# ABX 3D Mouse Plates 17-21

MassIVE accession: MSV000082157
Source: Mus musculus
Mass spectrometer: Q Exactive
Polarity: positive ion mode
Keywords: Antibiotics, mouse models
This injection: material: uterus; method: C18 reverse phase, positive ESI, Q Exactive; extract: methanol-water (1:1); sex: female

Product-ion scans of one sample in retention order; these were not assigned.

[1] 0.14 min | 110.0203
<peaks>
69.9344:7
72.9374:9
77.9991:14
87.0042:100
88.0045:5
90.9479:6
96.0094:6
</peaks>

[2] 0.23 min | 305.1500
<peaks>
90.9768:6
106.9508:13
122.9247:74
142.9483:4
169.9653:7
169.9862:100
191.0766:16
236.9062:5
237.0699:24
</peaks>

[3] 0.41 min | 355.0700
<peaks>
85.9969:6
92.0163:7
130.0500:26
131.0450:50
175.8845:6
177.0334:100
179.0483:12
235.0208:13
265.1665:7
355.0746:12
</peaks>

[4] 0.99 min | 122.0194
<peaks>
60.9870:3
62.9294:4
72.9376:4
78.9972:5
84.9598:6
97.0078:21
99.0031:4
104.0088:3
116.9661:2
122.0193:100
</peaks>

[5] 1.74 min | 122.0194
<peaks>
60.9870:4
62.9295:3
72.9375:6
78.9973:4
84.9599:5
97.0077:20
99.0033:5
104.0089:5
116.9662:3
122.0193:100
</peaks>

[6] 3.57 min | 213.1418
<peaks>
51.9352:3
55.9349:4
129.0480:30
131.0279:6
145.0431:45
195.1320:18
197.1113:16
201.9239:5
213.1421:100
</peaks>

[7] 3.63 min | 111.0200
<peaks>
69.9344:27
70.9422:36
70.9582:57
77.9991:10
87.0044:35
88.0044:100
88.9525:10
88.9686:22
89.0022:11
97.0097:53
</peaks>

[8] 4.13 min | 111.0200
<peaks>
69.9344:30
70.9423:21
70.9583:61
87.0041:25
88.0044:100
88.9524:9
88.9686:22
89.0020:20
97.0097:49
98.0074:9
</peaks>

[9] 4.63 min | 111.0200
<peaks>
69.9344:23
70.9422:21
70.9582:49
77.9991:6
87.0042:42
88.0044:100
88.9524:9
88.9686:16
89.0020:11
97.0097:42
</peaks>

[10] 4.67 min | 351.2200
<peaks>
67.0547:10
79.0544:7
81.0702:11
93.0699:7
99.0804:8
109.1015:8
133.1011:9
149.1327:7
277.2172:8
351.2157:100
</peaks>

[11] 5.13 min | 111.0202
<peaks>
69.9344:18
70.9422:32
70.9583:36
77.9990:12
87.0042:77
88.0044:100
88.9526:10
88.9686:13
89.0020:16
97.0097:43
</peaks>

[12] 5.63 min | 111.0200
<peaks>
69.9343:12
70.9421:19
70.9582:27
77.9990:14
87.0042:69
88.0044:100
88.9525:8
88.9686:10
89.0021:13
97.0097:43
</peaks>

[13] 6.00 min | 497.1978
<peaks>
136.9314:13
154.9418:26
172.9534:28
184.0741:12
210.9683:30
228.9791:17
343.1943:85
361.0383:8
479.1864:100
497.1959:30
</peaks>

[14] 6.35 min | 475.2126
<peaks>
136.9310:11
154.9419:31
172.9531:41
190.9631:8
210.9681:26
228.9789:26
433.2012:37
451.2136:7
457.2057:12
475.2143:100
</peaks>

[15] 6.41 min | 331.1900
<peaks>
70.0244:2
285.8532:5
297.9602:3
308.8698:5
331.1880:100
</peaks>

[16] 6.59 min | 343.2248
<peaks>
81.9589:7
101.9169:7
184.0733:29
264.2691:13
325.2147:57
343.2241:100
</peaks>

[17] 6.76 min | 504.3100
<peaks>
120.9661:18
161.8670:4
195.0026:16
269.2574:4
272.1591:4
341.3066:40
443.2528:27
461.2645:100
468.1480:5
504.3034:18
</peaks>

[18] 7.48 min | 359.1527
<peaks>
67.0841:6
117.9600:30
135.9708:7
274.0621:7
317.1794:100
318.1832:54
335.1915:9
</peaks>

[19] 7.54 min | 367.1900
<peaks>
116.9724:36
116.9847:27
131.0004:26
158.9955:32
173.0109:51
174.9903:67
177.0060:38
189.0059:55
303.1465:100
321.1570:65
</peaks>

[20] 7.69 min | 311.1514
<peaks>
131.0003:37
143.0004:22
157.0160:23
167.0365:8
170.9955:25
174.9903:57
185.0106:47
189.0059:100
199.0265:25
203.0215:39
</peaks>

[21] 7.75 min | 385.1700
<peaks>
131.0002:22
140.9846:39
143.0004:21
174.9903:50
189.0062:100
197.0107:22
209.0110:22
211.0269:30
215.0210:21
385.1681:94
</peaks>

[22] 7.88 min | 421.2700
<peaks>
98.9842:34
109.1013:6
124.1454:6
155.0101:89
183.0418:100
</peaks>

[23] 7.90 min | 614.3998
<peaks>
55.9349:21
72.9375:11
90.9478:11
275.0731:13
277.0897:13
278.0971:6
291.1049:11
332.1451:13
334.1592:100
335.1634:6
</peaks>

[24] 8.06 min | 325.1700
<peaks>
116.9719:25
174.9905:6
185.0106:6
189.0054:5
210.8844:5
233.8996:52
238.8796:16
243.8850:11
261.8952:100
279.9044:6
</peaks>

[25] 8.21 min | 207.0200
<peaks>
115.9642:100
116.9721:4
133.9748:27
165.9911:7
184.0018:10
</peaks>

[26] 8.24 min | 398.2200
<peaks>
115.9642:65
118.9677:50
118.9800:44
160.9906:46
175.0062:72
176.9856:90
179.0005:48
191.0009:80
333.1738:100
351.1839:70
</peaks>

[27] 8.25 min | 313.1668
<peaks>
116.9848:66
131.0002:51
143.0004:46
145.0161:33
158.9960:28
173.0112:48
174.9899:86
177.0060:46
189.0058:100
203.0217:27
</peaks>

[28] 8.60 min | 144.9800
<peaks>
62.9295:21
103.9556:11
120.9650:5
121.9662:100
</peaks>

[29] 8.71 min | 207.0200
<peaks>
115.9642:100
116.9723:5
133.9747:28
165.9911:7
184.0017:10
</peaks>

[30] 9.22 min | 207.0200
<peaks>
113.9640:5
115.9643:100
116.9725:6
133.9748:26
165.9914:5
184.0018:10
</peaks>
